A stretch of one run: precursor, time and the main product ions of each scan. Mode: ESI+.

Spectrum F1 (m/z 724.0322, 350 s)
vs above 50% of base peak at m/z 724.0293.
s 15-50% at m/z 552.5067.
m 4-15% at m/z 478.3238 / 523.4651 / 706.5382 / 707.5401.
w below 4% at m/z 184.0751 / 595.9061 / 682.4413 / 683.4578.

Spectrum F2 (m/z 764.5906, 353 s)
vs above 50% of base peak at m/z 184.0735 / 706.5380.
s 15-50% at m/z 579.5258 / 623.5046.
m 4-15% at m/z 577.5201 / 578.5212.

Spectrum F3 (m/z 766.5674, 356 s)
vs above 50% of base peak at m/z 766.5721.
s 15-50% at m/z 184.0729 / 577.5181.
m 4-15% at m/z 749.5306.
w below 4% at m/z 625.5116.

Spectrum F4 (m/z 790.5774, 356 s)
vs above 50% of base peak at m/z 732.5522.
s 15-50% at m/z 184.0731 / 790.5844.
m 4-15% at m/z 369.3516.

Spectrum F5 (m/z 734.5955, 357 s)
vs above 50% of base peak at m/z 184.0728 / 185.0758.
s 15-50% at m/z 186.0774.
m 4-15% at m/z 125.0001 / 732.2138.

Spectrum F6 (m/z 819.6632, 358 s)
vs above 50% of base peak at m/z 732.5527.
s 15-50% at m/z 184.0727.

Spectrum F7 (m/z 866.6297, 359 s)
vs above 50% of base peak at m/z 866.6259.
s 15-50% at m/z 808.5751.
m 4-15% at m/z 184.0728.
w below 4% at m/z 807.5679.

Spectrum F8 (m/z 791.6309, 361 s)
vs above 50% of base peak at m/z 733.5566.
s 15-50% at m/z 184.0731.
m 4-15% at m/z 606.5411 / 650.5203 / 732.5522.

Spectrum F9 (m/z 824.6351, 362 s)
vs above 50% of base peak at m/z 766.5743.
s 15-50% at m/z 184.0724 / 639.5328.
m 4-15% at m/z 526.2987 / 683.5562.
w below 4% at m/z 629.5411.

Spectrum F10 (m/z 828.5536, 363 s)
vs above 50% of base peak at m/z 828.5585.
m 4-15% at m/z 184.0723 / 645.4844 / 769.4767.
w below 4% at m/z 623.5010 / 627.5343 / 629.5419 / 643.5549 / 768.5463 / 770.5670.

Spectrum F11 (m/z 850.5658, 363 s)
vs above 50% of base peak at m/z 651.5342 / 850.5624.
m 4-15% at m/z 184.0730 / 665.5488 / 732.5507 / 763.4587 / 792.5878.

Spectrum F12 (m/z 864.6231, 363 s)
vs above 50% of base peak at m/z 806.5688.
s 15-50% at m/z 864.6134.
m 4-15% at m/z 184.0731 / 540.5346 / 679.5615.

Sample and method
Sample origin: Mus musculus
Material: macrophages
Genotype: RAGE knockout
Method: QTOF positive mode
Dataset: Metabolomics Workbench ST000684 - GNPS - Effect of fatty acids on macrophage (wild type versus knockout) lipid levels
